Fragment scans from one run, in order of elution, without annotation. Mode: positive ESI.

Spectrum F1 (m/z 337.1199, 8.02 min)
strong (>30%): 151.0995 207.0968 335.3117

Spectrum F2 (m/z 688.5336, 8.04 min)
strong (>30%): 162.9055 684.5554 685.4559 667.5186 668.5139 175.1347 627.3831 686.5244 328.2932 666.5552 265.1035 391.2081 506.3431 91.0521 337.1089 384.3489 399.2196 541.6686 645.4740 685.6721 685.5449 473.3465

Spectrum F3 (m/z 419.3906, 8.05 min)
strong (>30%): 195.1230 133.0862
medium (5-30%): 151.0958 177.1132 313.3082 155.1760 117.0920 113.1324 107.0727 141.1634 196.1215 225.2574 375.3448 134.0897 169.1974
weak (<5%): 178.1124 233.1523 121.0293 127.1447 223.2061 289.1224 341.1692 99.1191 125.0562 150.0235 166.0826 167.1734 192.9497

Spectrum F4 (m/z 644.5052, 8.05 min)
strong (>30%): 641.5316 427.3573 167.9970 642.4709 296.1681 637.3920 209.1273 467.3262 173.1066 211.1563 365.1375 162.0945 197.1535 275.1576 309.1881 317.1787 365.3007 607.4401 313.2743 366.1829 593.4291 122.1013 184.1190 220.1749 262.1239 330.2195 369.3398 369.9973

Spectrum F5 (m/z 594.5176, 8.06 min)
strong (>30%): 577.4673 578.4706
medium (5-30%): 133.0853 327.2012 177.1100 339.3280 265.1637 579.4683 111.1182 489.4211 295.2991 328.2003 137.1325 533.4221
weak (<5%): 231.1923 311.2069 383.3555 188.1034 200.1125 266.1630 340.3284 542.5248 591.4472 224.1517 221.1383 250.1575 310.1968 342.3307

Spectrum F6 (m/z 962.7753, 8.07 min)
strong (>30%): 231.1911 521.3730 922.0119 173.1536 367.2580 189.1410 271.0638 406.3378 519.2460 946.6243 959.6807 960.6455 946.6968

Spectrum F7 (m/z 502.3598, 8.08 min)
strong (>30%): 405.3559
medium (5-30%): 406.3595 195.1224 422.3832 407.3635 459.3234 465.3557 466.3538 424.3842 141.1127 299.2900
weak (<5%): 209.1201 500.3996 323.3065 385.1639 405.1605 93.0761 242.1723 147.9922 203.1417 227.1253 240.8992 179.1009 210.1839 325.1881 423.3765 158.9559 183.0039

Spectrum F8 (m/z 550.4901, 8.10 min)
strong (>30%): 533.4395
medium (5-30%): 534.4427 283.1756 133.0865 339.3247 177.1123 383.3523 489.4107 535.4479
weak (<5%): 295.3024 221.1389 427.3420 125.1297 265.1696 527.9926 471.3490 195.1219 135.0880 284.1819 384.3449 445.3987 507.3020

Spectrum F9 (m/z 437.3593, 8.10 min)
strong (>30%): 420.3748 187.1459 195.1254 249.1641 183.1196 268.1780 91.0559 121.0719 146.1076 190.9995 257.1873 97.0615 196.1249 421.3712 213.1247 290.0327 135.0788 143.0851 149.0959 227.0604 234.1371 363.2632 435.3190 108.0880 121.1038 123.1140 109.0990 133.0691

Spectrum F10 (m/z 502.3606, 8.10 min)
strong (>30%): 405.3567 406.3583
medium (5-30%): 459.3250 465.3583 489.4163 195.1239 460.3304 422.3867 209.1147 299.2928 141.1157 227.1296 483.3728 484.3672 500.3763 149.0962
weak (<5%): 499.3766 239.1436 410.2791 167.1015 233.1767 466.3610 279.1794 177.1083 173.1565 191.1002 210.1238 221.1378

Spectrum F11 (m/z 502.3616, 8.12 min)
strong (>30%): 405.3570 489.4126 406.3606
medium (5-30%): 209.1177 422.3830 483.3646 459.3300 239.1492 423.3898 177.1117 227.1260 465.3572 195.1243 299.2983 499.3606 133.0866 228.1312 135.0811 167.1039 173.9894 484.3696 407.3659 490.4097 469.3084 151.1532 221.1503 299.2742 413.1999

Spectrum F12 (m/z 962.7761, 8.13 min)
strong (>30%): 173.1525 232.1911 622.4926 959.9822 471.2847 529.2721 115.1119 231.2000 528.8403 405.3407 315.1423 327.2063 533.3718 247.1386 255.1253 589.3972 217.1703 507.3548 524.2690 877.2854 899.5012
medium (5-30%): 946.6895 505.3458 960.6057 347.2881 506.3474

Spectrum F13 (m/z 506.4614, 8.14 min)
strong (>30%): 427.3404 489.4130 490.4202 239.1463 406.3636
medium (5-30%): 428.3458 151.0921 133.0862 196.9778 429.3546 485.8265 383.3517 465.9135 470.4002 166.0853 177.1135 281.0627 192.9497 402.0052 125.1319 156.0665 311.1596 407.3695 458.3741 469.3726 133.1057 161.0962 421.2323

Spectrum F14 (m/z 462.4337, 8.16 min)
strong (>30%): 445.3882 195.1233 446.3892
medium (5-30%): 447.3968 133.0867 177.1092 459.3471 125.1274 181.1929 460.3833 423.3158
weak (<5%): 178.1151 225.0456 270.2394 456.7621 402.3719 102.0401 111.1179 137.1361 197.1273 447.0498 223.0933 424.3596 149.0171 233.2343 239.2306 310.2973 339.3240

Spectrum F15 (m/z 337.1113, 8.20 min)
strong (>30%): 224.8847 151.0897

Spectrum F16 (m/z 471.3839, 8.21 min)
strong (>30%): 175.0137 277.1482 468.3753 469.3687 287.2056 313.2604 175.1058 232.1366 123.1140 435.3891 109.1032 182.9825 189.1001 213.1459 281.2595 323.2516 133.0874 141.0873 228.1132 271.1850 438.3909 184.8869 241.9497 263.2390 366.2973 421.3467 436.3720 437.3679

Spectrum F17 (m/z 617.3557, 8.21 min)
strong (>30%): 497.3803 615.4547 142.9370
medium (5-30%): 513.3776 297.1901 170.0987 161.1341 449.3056 283.1117 493.3509 103.0751 177.1163 265.1036 333.7772 405.2887 133.9789 614.4580 247.1418 287.1571 330.2466 581.4887 606.9359 614.5270 253.2235 255.2301 256.2571 283.9567 424.3762

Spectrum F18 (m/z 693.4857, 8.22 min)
strong (>30%): 691.4398 471.3646
medium (5-30%): 472.3679 209.0740 161.0938 211.0970 513.4004 473.3634 505.3555 411.2634 437.2718 485.3711 135.0811 189.1130 227.1386 279.1993 363.2406 484.3746 607.4797 95.0864 221.1378 239.2390 339.1746 359.2464 551.3234 689.9584 98.1024 107.0919

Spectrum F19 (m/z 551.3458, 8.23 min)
strong (>30%): 471.3676
medium (5-30%): 472.3695 549.3755 533.4799 473.3717 532.4738 231.1924 527.9993 340.9307 528.5020 423.3160 507.2115 105.0688 125.0963 294.9289 304.1053 315.2737 331.2104 449.3852 455.4333 121.1016 271.2472 516.4276 529.0003 186.9409 260.2388 305.1567 417.7345

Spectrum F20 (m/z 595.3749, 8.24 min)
strong (>30%): 515.3911 516.3946
medium (5-30%): 593.3980 517.3958 471.3668 472.3703
weak (<5%): 181.2010 461.2732 397.0061 208.1367 563.8945 458.7914 342.2498 399.8078 518.3948 531.3991 109.1011 207.1397 224.1161 239.1682 282.1370 587.4197 161.1215 221.9219 265.1618 297.2381 589.4212 119.0797

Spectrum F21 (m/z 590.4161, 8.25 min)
strong (>30%): 510.4340 493.4078
medium (5-30%): 511.4340 494.4118 587.3851 133.0851 283.1711 588.3779 495.4176 515.3922 197.2318 319.1325 555.4050 243.1510 177.1076 199.1266 295.6868 304.6915 343.3202 365.1279 421.8335 158.9585 207.1826 209.0699 458.7771 585.4326 341.3456 485.5873

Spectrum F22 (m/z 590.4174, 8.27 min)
strong (>30%): 493.4098 510.4378 511.4389
medium (5-30%): 585.4301 584.9265 494.4060 133.0857 177.1130 515.3921 243.1542 295.6874 341.3479 459.2886 269.2088 588.4539 161.1215 512.4389 199.1219 451.2722 458.7787 393.2479 586.4181 93.0665 353.2798 463.2482 575.4446 341.2796 377.8119

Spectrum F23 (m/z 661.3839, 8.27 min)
strong (>30%): 541.4088 542.4185
medium (5-30%): 239.0885 265.1036 283.1131 365.1426 331.1839 125.1364 199.0958 342.2994 279.1628 477.0558 582.4894 167.1067 204.1888 101.0585 528.3970 142.9377 233.1859 243.1189 581.4120 126.9421 291.2224 337.0908 396.3766 440.4080 511.3915 588.5336

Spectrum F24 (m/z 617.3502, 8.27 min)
strong (>30%): 538.4734 151.0346 193.0465 537.3626 615.4669 142.9392 498.3744 497.3940 358.2673 206.0510 572.9107 163.0757 207.0940 314.7437 606.9457 610.9344 443.8485 471.3711 493.4139 513.3727 614.3348 177.1110 233.0705 287.1652 405.2888 109.0949 133.0829 239.0883

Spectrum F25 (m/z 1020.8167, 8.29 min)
strong (>30%): 173.1558 115.1115 289.2408 231.1965 351.2683 1017.7244 204.1404 168.1130 245.1485 347.2740 443.3082 589.2377 117.0899 179.1754 466.8108 657.5007 159.1339 176.1306 308.1543 481.2465 1003.7517 250.1985 336.1860 349.2516 534.2169 607.3031 625.3380 679.3251

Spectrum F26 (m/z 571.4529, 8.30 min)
strong (>30%): 563.4163 562.9193 493.4074 177.1151 133.0874
medium (5-30%): 564.4308 423.3607 565.3828 528.7853 318.2381 111.0715 123.0831 295.7010 550.9999 262.2657 116.0831 153.0894 528.4004 205.1017 205.1273 265.1812 135.0792 149.0948 166.9447 256.2602 335.2862 351.2199 548.5339

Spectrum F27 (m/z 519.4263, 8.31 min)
strong (>30%): 510.8932 511.3935 513.8740 173.1513
medium (5-30%): 269.7194 513.3699 511.9044 231.1991 251.1854 115.1105 117.0884 483.4034 514.3755 516.3912 241.1979 298.7392 272.1945 289.2359 301.2183 212.1803 336.7584 407.3203 290.2320 398.9335 417.3037 468.3024 484.8075 327.7566

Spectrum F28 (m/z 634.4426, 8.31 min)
strong (>30%): 554.4620 555.4658 537.4340
medium (5-30%): 538.4320 559.4109 556.4655 586.4128 327.2003 343.3246 177.1135 356.0690 364.9969 634.4489 184.1056 360.1700 554.3978 383.1219 572.6575 602.4962 631.8027 396.3684 399.2314 91.0578 194.1252 213.0355 233.1675 381.7184 440.3451

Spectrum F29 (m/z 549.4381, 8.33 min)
strong (>30%): 540.9017 541.4083 133.0863 547.3887 539.4866 131.0720 245.1413 536.9957 543.8865 341.3073 532.4626 508.8504
medium (5-30%): 547.4398 506.3707 543.3783 107.9680 511.3880 530.4825 334.1838 421.2443 537.4749 538.8817 172.0906 228.1383 541.9043 283.1630 429.3791 531.4721

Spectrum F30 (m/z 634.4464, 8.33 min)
strong (>30%): 554.4611 537.4344 555.4649
medium (5-30%): 559.4180 538.4280 632.4440 353.3130 378.7757 554.0653 554.5568 631.4312 103.0790 109.1010 251.1237 198.1346 209.1474 293.1783 467.3519 585.7388 147.1083 171.1217 233.1978 441.3385 559.2815 573.3665 631.5377 177.1141 183.1383

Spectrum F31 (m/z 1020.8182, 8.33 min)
strong (>30%): 289.2358 661.3578 1005.7537 296.1933 109.0637 399.1836 523.3994 231.2035 329.2122 1018.6973 173.1470 927.5791 1017.6736

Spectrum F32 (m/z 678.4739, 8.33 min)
strong (>30%): 598.4891 599.4922
medium (5-30%): 365.1368 603.4402 581.4615 600.4950 337.1047 582.4666 653.4740 300.0552 342.2717 583.4807 221.1140 299.2946 370.2343 582.5400 641.5045 174.1283 675.4557 91.0521 173.1275 203.0254 553.8969 179.1460 239.1219 249.0706 283.2639 336.2186

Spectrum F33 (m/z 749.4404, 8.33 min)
strong (>30%): 629.4565 309.2824 747.4988 243.1767 364.7727 648.4777 630.4653
medium (5-30%): 249.2181 173.1567 251.1836 650.4738 649.4737 115.1147 219.1465 228.1400 241.1893 286.1315 307.7424 313.2003 338.1133 469.3441 505.3412 174.1598 175.1292 239.0942 269.7149 287.1627 337.7734

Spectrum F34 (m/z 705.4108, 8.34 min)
strong (>30%): 585.4335 586.4366
medium (5-30%): 365.1324 142.9374 239.0859 605.4444 299.2945 309.1270 265.1004 703.4557 237.0725 243.1161 283.1115 587.4348 287.1478 405.2910 627.5004 601.4284 626.5233 361.2708 625.4818 325.2058 495.1758 497.3802 604.4363 141.1131 288.1596 322.8831

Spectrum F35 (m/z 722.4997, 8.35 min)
strong (>30%): 642.5149 643.5177 647.4702
medium (5-30%): 625.4892 626.5170 644.5311 627.5198 722.4903 133.0850 313.2776 133.1033 142.0665 641.1820 135.0833 141.1108 147.1155 177.1531 200.1433 687.3280 365.1296 366.1447 719.3258 719.3692 177.1134 266.1661 627.6115 295.1061 463.3417

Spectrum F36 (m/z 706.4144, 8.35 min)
strong (>30%): 585.4341 586.4375
medium (5-30%): 239.0865 243.1206 365.1406 409.3298 195.0610 265.0999 587.4393 625.4880 366.1390 142.9375 309.1299 601.4393 604.4459 541.4060 497.3836 284.1038 184.0839 626.4808 703.5074 704.4570 177.1134 186.9598
weak (<5%): 175.1371 240.0882 377.3284 477.1463

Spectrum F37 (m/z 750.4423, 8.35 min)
strong (>30%): 629.4615
medium (5-30%): 630.4625 231.1909 115.1129 233.1704 647.4683 327.1393 173.1528 237.0702 241.1954 449.3228 626.5013 239.0859 287.1436 271.2109 272.1973 359.2573 471.3705 537.3872 270.2164 585.4278 711.6147 131.0060 214.1511 339.3353 107.0118 117.0928 191.1779

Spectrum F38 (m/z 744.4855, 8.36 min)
strong (>30%): 647.4709 648.4732
medium (5-30%): 649.4701 629.4587 650.4763
weak (<5%): 173.1564 727.4216 741.4899 599.4383 309.2755 585.4537 193.1623 272.1941 663.4526 464.3567 175.1609 603.4425 253.1442 275.1707 357.2103 367.2526 643.5174 154.0931 227.1292 539.3987 647.8500

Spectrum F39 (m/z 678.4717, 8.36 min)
strong (>30%): 598.4900 581.4611 599.4903
medium (5-30%): 603.4467 337.1015 366.1411 365.1400 582.4675 600.4889 675.4334 259.1261 118.0967 337.1999 111.0430 105.0320 160.1185 195.1764 315.2691 329.2411 338.1111 555.3904 583.4698 601.4863 644.9332 119.0840 133.0792 159.1163 263.2323

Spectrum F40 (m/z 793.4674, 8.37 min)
strong (>30%): 673.4835 692.5028 674.4874
medium (5-30%): 691.5015 693.5084 705.3821 675.4919 283.1116 272.1908 629.4561 791.5723 661.3345 365.1388 630.4568 196.0690 228.0770 125.0940 142.9359 237.0757 397.3822 689.4667 708.3516 789.9415 516.8204 631.5227 791.5206 244.0383 269.2435

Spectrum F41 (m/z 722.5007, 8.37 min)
strong (>30%): 642.5151 643.5136
medium (5-30%): 647.4671 626.5148 625.4836 720.6314 233.1765 644.5253 175.1372 115.0806 223.1348 627.5312 117.0856 498.7704 636.2079 238.1606 291.2221 147.0721 720.4996 403.3135 540.4520 193.1347 278.8205 365.1297 283.2637 407.3052 680.2363 627.4965

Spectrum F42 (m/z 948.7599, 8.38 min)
strong (>30%): 353.2160 823.5819 339.3062 689.4724 931.6945 932.7141 530.8491 867.6153 459.2171 133.0832 481.3859 493.2092 607.4106 637.0909 215.1445 341.9959 365.1336 576.4891 675.3613 684.0173 783.5009 946.6103 749.3913 794.4377 824.5845 663.4842

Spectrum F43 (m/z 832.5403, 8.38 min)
strong (>30%): 735.5220 736.5262
medium (5-30%): 737.5219 717.5219 731.5533 730.5676 749.4070 520.3729 629.4611 736.6094 829.5394 829.6158
weak (<5%): 155.1067 287.0370 549.2696 627.5222 116.0788 311.2892 184.1029 239.1312 246.9166 251.0829 415.1418 608.2097 733.5693 736.4166 751.5177 115.0700

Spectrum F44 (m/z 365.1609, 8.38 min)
strong (>30%): 243.0984 363.2222 253.0209 141.0896 205.0076 333.7079 285.2738

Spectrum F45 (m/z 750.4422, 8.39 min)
strong (>30%): 629.4606
medium (5-30%): 630.4579 631.4735 365.1363 309.1287 173.1537 239.0864 270.2166 747.5092 128.1005 175.1346 407.3644 429.6882 346.0671 493.3417 337.1073 365.1792 516.6939 699.8897 269.7154 459.2640 281.0895 439.3485 443.2327 585.4255 649.4605 127.1437 174.1572

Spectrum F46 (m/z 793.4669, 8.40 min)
strong (>30%): 673.4808 674.4895 675.4878 692.5041
medium (5-30%): 405.2857 695.4892 693.5065 714.5506 338.1061 425.3801 629.4628 750.8640 405.2365 357.2969 522.0497 142.9389 791.5789 173.1329 239.0950 306.2099 195.0571 208.1395 243.2130 309.2092 362.2332 493.3655 539.1866 623.5494

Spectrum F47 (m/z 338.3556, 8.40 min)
strong (>30%): 321.3153 125.1290 241.2357 240.2301 128.1082 139.1457 192.1800 139.1068 270.2592 126.0989 132.9957 268.2609 303.2321 103.0528 151.0994 323.2836 218.1118 336.1859 95.0874 198.1892 221.2264
medium (5-30%): 111.0787 114.0915 184.1680 303.3076

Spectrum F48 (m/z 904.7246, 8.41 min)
strong (>30%): 823.5721 887.6667 107.0857 489.2787 579.3139 122.0728 173.1041 221.0934 877.4912 251.2594 149.0996 201.0925 316.0924 733.5425 365.1364 837.4595 888.6846 900.7373 750.3951

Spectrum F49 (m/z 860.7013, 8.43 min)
strong (>30%): 133.0831 843.6385 779.5342 793.4415 173.1486 161.0180 249.1209 250.2110 98.1004 143.1065 341.3419 368.3166 668.5225 141.1251 269.0805 519.2325 543.2754 546.3940 640.6843 780.5544 857.6650
medium (5-30%): 477.3546 735.5428 858.6765 489.3568

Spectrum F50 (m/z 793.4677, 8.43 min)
strong (>30%): 673.4847 692.4885
medium (5-30%): 198.0843 791.5822 309.2337 789.6347 675.4941 288.2476 507.4263 674.4897 790.5400 233.1706 152.0540 175.1110 191.1121 195.0627 243.1231 265.1067 278.2134 468.3757 507.4801 594.7959 727.5187 225.1113 241.1523 311.1876 407.3163 496.3138

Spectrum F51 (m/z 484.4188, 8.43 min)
strong (>30%): 211.1329
medium (5-30%): 193.1210 212.1338 99.0449 175.1130 101.0596 133.1011 113.0584 147.1124 157.1022 482.3825 213.1370 129.0547 178.0965 151.1140 117.0921 121.1015 143.0873 95.0835 203.1842 279.2291 357.8458 464.4254 131.0835 134.1065 147.0601 484.4146 119.0840

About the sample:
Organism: Homo sapiens
Mass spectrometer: maXis
Study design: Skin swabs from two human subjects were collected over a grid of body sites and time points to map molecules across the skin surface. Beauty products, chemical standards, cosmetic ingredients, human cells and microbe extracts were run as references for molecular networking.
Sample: material: skin swab
Project: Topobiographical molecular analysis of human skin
